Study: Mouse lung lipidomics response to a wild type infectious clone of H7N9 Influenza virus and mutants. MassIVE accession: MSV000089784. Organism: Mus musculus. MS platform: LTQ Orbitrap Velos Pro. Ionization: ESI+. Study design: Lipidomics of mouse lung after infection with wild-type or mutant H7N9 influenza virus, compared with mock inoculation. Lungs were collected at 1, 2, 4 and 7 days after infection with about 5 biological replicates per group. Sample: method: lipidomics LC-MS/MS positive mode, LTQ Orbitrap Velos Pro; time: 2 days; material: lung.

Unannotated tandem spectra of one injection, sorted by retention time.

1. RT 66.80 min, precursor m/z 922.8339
575.567 5
577.608 100
579.585 5
600.654 4
603.608 43
605.616 7
621.626 3
639.555 8
640.557 14
641.587 3
642.570 4
644.640 5
837.753 11
859.850 23
904.850 9
922.834 95

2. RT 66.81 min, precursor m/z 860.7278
575.533 100
576.453 4
577.549 11
578.562 19
587.493 6
601.591 16
603.572 38
604.573 25
825.713 12
842.927 8
843.776 23

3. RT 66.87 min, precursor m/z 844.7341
95.085 5
109.101 4
184.072 100
185.076 12
186.076 3
247.204 3
275.200 10
546.458 5
601.515 4

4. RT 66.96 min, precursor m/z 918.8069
572.423 3
573.492 6
575.596 22
577.625 34
579.578 4
589.587 11
591.559 35
593.638 5
597.410 4
599.548 6
602.683 6
603.582 54
605.612 16
617.523 76
618.535 5
619.553 100
620.628 3
621.557 9
623.586 6
645.655 8
647.337 4
855.778 16
873.677 33
883.904 22
900.814 10
901.822 41

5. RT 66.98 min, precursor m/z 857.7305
184.032 9
289.182 12
345.143 8
527.654 6
537.598 9
538.643 10
549.593 5
551.640 35
573.462 28
574.669 6
575.554 26
577.736 10
587.658 5
589.543 8
597.553 6
599.525 7
600.538 27
601.530 81
602.506 10
603.672 22
604.708 7
619.834 5
656.647 5
715.608 5
716.740 33
733.708 6
770.588 18
771.712 6
797.680 19
798.601 17
799.785 11
822.030 7
825.793 9
838.877 10
839.890 100
840.763 82

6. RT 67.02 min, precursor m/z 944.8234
337.373 4
589.587 4
597.609 6
598.621 14
599.588 27
601.578 48
603.595 32
604.617 4
605.605 14
615.578 36
617.550 100
619.473 20
622.546 4
623.644 4
624.660 4
625.538 4
643.619 6
645.622 13
647.669 9
648.555 7
649.587 4
881.812 33
884.821 4
899.036 9
899.841 82
909.819 5
912.901 9
926.892 12
927.843 30

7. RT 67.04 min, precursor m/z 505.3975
174.136 4
181.106 4
221.082 3
223.030 4
253.304 5
269.138 4
279.303 3
281.070 21
282.140 13
282.950 25
283.987 5
311.198 3
325.247 4
332.310 4
333.275 4
341.199 3
343.056 3
378.354 3
389.386 4
405.327 4
417.057 10
418.198 4
431.316 4
442.404 4
443.513 6
444.478 3
445.476 9
446.339 5
447.325 16
460.301 12
461.368 4
469.404 10
470.286 4
487.428 100
488.351 20
496.829 4

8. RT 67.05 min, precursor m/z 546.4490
121.126 5
123.140 5
149.163 4
163.138 4
175.165 4
177.223 3
189.219 3
209.252 6
245.171 6
263.247 8
276.263 4
283.346 4
284.273 4
285.290 5
299.274 3
311.320 5
317.299 11
318.397 9
319.300 7
320.334 6
337.411 7
338.340 4
355.179 4
446.505 6
447.380 100
448.524 3
453.670 3
471.517 5
472.502 5
483.431 6
486.530 5
490.490 9
501.567 5
527.546 18
528.634 32
529.505 50

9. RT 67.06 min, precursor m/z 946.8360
575.680 3
601.650 6
603.631 51
604.615 3
605.742 5
617.622 12
618.631 5
619.614 100
621.656 3
645.681 7
647.636 3
883.897 8
900.925 3
901.930 14
928.944 5
929.911 3

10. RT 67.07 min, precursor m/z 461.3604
85.108 24
99.082 34
113.073 4
141.040 57
148.937 10
155.043 51
289.045 100
303.054 79
307.134 42
321.161 33
405.286 4
442.463 5
443.321 21
444.326 3

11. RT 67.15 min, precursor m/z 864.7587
547.551 5
548.600 10
549.570 23
550.550 7
551.586 42
563.542 7
565.546 11
573.544 7
575.584 8
576.615 11
577.602 91
579.669 4
591.591 100
592.572 5
593.655 5
605.697 4
619.725 5
681.655 5
721.683 4
804.723 4
805.703 33
829.833 21
846.931 10
847.802 52

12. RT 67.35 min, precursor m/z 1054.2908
147.065 5
149.044 79
150.044 8
167.055 17
221.083 79
222.084 16
225.042 57
226.041 10
227.021 4
239.093 41
240.093 12
265.902 4
281.050 61
282.050 23
285.008 40
286.010 10
295.100 5
299.060 91
300.061 26
326.963 5
341.016 34
342.017 14
344.974 15
355.068 100
356.069 53
359.027 61
360.027 26
400.983 10
401.979 5
415.034 27
416.035 15
419.001 8
429.087 9
430.087 8
476.003 4
901.954 4

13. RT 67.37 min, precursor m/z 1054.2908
149.044 61
167.055 14
207.031 4
221.083 70
225.042 53
239.094 38
266.998 6
281.050 54
285.008 38
295.102 4
299.060 74
326.965 4
341.016 36
344.975 17
355.068 100
359.027 62
400.983 13
415.035 28
418.993 7
429.087 11
475.003 5

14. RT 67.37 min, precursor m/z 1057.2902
149.044 100
150.043 12
151.041 11
167.055 23
221.083 86
222.083 33
223.080 20
225.042 59
226.042 19
227.038 17
239.094 51
240.093 15
281.050 51
282.050 30
283.047 20
285.008 42
286.007 21
287.004 16
299.060 79
300.061 46
301.057 33
341.016 29
342.016 21
343.016 17
344.973 13
345.974 10
355.068 78
356.069 64
357.066 53
358.065 15
359.027 45
360.028 35
361.025 21
415.035 20
416.035 17
417.035 12

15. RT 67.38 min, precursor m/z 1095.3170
265.211 9
535.115 14
545.423 9
668.723 10
683.675 11
731.518 9
745.729 13
794.624 13
838.875 9
855.529 11
859.191 12
865.007 11
875.958 14
910.407 24
921.642 12
923.813 34
940.175 15
949.101 17
951.850 11
956.948 13
977.045 16
983.205 11
990.657 12
1011.719 13
1034.160 42
1035.031 25
1036.197 26
1037.033 41
1039.215 19
1039.915 9
1050.018 15
1060.260 19
1063.732 12
1078.194 100
1079.143 26
1079.902 24

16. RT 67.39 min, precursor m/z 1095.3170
529.430 12
599.831 10
664.528 9
738.196 15
824.051 10
825.293 11
837.748 13
866.964 10
909.293 12
932.123 10
934.194 10
940.017 20
949.890 17
966.238 17
996.096 9
998.942 11
1006.891 25
1007.969 14
1008.825 10
1009.887 19
1010.897 11
1012.964 12
1021.039 22
1033.123 14
1034.346 26
1036.031 31
1037.237 10
1038.079 18
1041.268 17
1048.211 31
1059.252 42
1060.178 13
1063.057 10
1066.231 17
1077.072 100
1078.088 64

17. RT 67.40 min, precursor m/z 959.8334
337.305 5
477.215 5
577.602 32
605.647 4
629.357 6
631.598 10
632.623 17
639.486 6
663.625 30
677.619 5
689.584 20
703.750 11
707.442 5
717.487 11
731.899 14
759.744 5
763.687 6
802.807 5
811.922 7
816.132 4
835.715 6
840.741 7
867.797 13
874.835 66
895.717 4
896.915 7
899.739 23
901.841 5
913.992 9
914.948 13
923.933 7
924.950 4
927.873 5
941.920 48
942.928 11
959.845 100

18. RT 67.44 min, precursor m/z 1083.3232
430.140 18
471.548 11
479.550 12
483.266 12
510.242 10
558.050 8
641.834 10
733.659 9
741.625 9
781.881 11
786.830 13
821.692 11
831.987 31
837.842 15
865.768 9
870.143 9
896.193 12
903.938 9
910.874 8
997.005 11
999.970 10
1003.369 10
1005.369 9
1007.794 14
1009.817 15
1013.055 13
1024.034 10
1025.862 20
1027.823 19
1038.005 24
1048.112 35
1051.018 12
1051.906 19
1066.193 100
1067.114 49
1067.734 8

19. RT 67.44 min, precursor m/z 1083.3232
281.018 10
355.032 15
359.938 7
371.076 7
415.073 7
504.422 7
506.273 9
666.805 8
699.381 12
755.318 9
773.639 16
777.785 14
796.891 9
800.943 9
810.085 7
813.353 8
819.788 7
827.582 7
855.127 9
895.784 11
940.894 7
941.964 8
966.052 18
981.100 9
996.713 7
1001.134 10
1010.139 7
1023.052 13
1023.762 21
1024.808 14
1035.004 11
1037.340 9
1050.514 28
1065.132 100
1066.052 15
1066.753 8

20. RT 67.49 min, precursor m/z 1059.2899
149.044 100
150.043 19
151.041 27
167.054 25
221.083 68
222.084 31
223.080 35
225.042 49
226.041 20
227.039 29
239.094 33
240.095 27
241.090 19
281.049 33
282.050 28
283.047 34
285.008 33
286.007 17
287.005 21
299.060 59
300.061 45
301.058 55
302.056 18
341.016 21
342.017 18
343.015 27
344.014 14
355.069 51
356.068 56
357.066 78
358.067 46
359.030 38
360.027 30
361.024 45
362.023 22
417.034 19

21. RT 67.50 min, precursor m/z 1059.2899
250.941 7
266.966 17
267.923 10
268.966 17
281.041 46
282.057 31
283.029 46
284.006 14
285.014 9
327.054 9
341.090 15
342.019 12
343.068 20
344.075 11
355.071 67
356.091 75
357.070 100
358.091 46
359.059 25
360.039 9
417.088 8
429.159 16
430.156 29
431.100 47
432.121 42
433.099 17
434.049 10
503.134 15
504.166 17
505.141 32
506.141 35
507.089 18
508.260 10
580.159 8
1026.424 7
1042.252 22

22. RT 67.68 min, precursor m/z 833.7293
184.117 10
281.093 10
313.347 8
355.115 26
356.144 20
429.212 7
505.484 12
531.549 13
532.550 10
533.614 10
534.559 26
536.558 8
537.625 11
550.508 7
559.662 20
560.625 13
561.567 11
573.807 11
574.620 11
575.631 15
576.762 11
577.576 47
578.632 48
586.545 7
603.705 8
605.624 24
606.652 44
649.669 10
692.761 14
706.548 9
707.657 13
773.666 13
774.706 52
798.845 17
815.762 64
816.882 100

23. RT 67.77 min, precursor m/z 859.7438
505.602 6
523.603 11
559.707 6
560.611 7
561.657 11
562.637 9
563.564 5
564.580 6
572.553 4
573.564 6
575.706 6
576.680 6
577.631 14
579.677 4
586.614 6
587.636 11
589.618 4
599.722 5
600.619 9
601.650 8
602.607 13
603.613 21
604.573 10
605.636 4
632.807 5
674.729 8
718.797 6
761.543 4
799.774 12
801.759 4
803.858 4
813.589 4
824.044 7
824.817 7
842.034 31
842.813 100

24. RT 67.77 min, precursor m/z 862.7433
545.579 3
575.563 11
577.554 100
589.533 6
603.579 26
827.815 4
845.809 6

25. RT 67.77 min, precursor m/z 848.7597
100.112 100
102.029 11
106.078 11
166.052 10
175.852 12
176.165 11
182.914 11
184.072 43
228.803 12
247.155 11
418.158 12
521.448 22
592.427 17
594.442 16
764.164 12

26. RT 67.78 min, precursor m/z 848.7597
543.474 10
544.448 6
545.462 3
546.464 2
548.592 2
549.491 3
564.678 2
565.467 4
566.512 5
567.465 3
568.498 2
569.502 2
570.838 2
571.498 2
575.588 2
577.609 6
591.532 10
592.493 16
593.592 11
594.564 12
595.541 2
597.557 11
598.642 6
605.588 2
619.565 3
620.636 7
622.521 3
647.511 2
648.521 3
767.784 2
785.955 2
789.742 7
790.693 2
830.859 10
831.818 4
848.768 100

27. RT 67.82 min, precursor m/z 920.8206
573.536 15
574.525 9
575.533 12
577.570 15
593.564 3
597.552 6
599.547 8
601.540 5
605.611 3
619.591 10
621.552 6
623.547 21
625.545 8
647.579 6
649.595 10
885.783 9
903.798 100

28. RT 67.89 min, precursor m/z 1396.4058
607.354 9
663.894 13
821.551 13
1152.402 8
1279.339 7
1322.266 10
1346.218 28
1347.517 100
1350.116 22
1378.369 15

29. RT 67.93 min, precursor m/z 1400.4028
445.293 6
753.585 27
1068.464 13
1119.214 9
1127.434 4
1128.338 22
1146.975 13
1194.106 6
1340.268 15
1351.337 100

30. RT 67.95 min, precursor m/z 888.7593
571.501 5
589.495 11
601.576 8
603.573 100
604.574 7
606.571 3
853.745 7
871.795 16
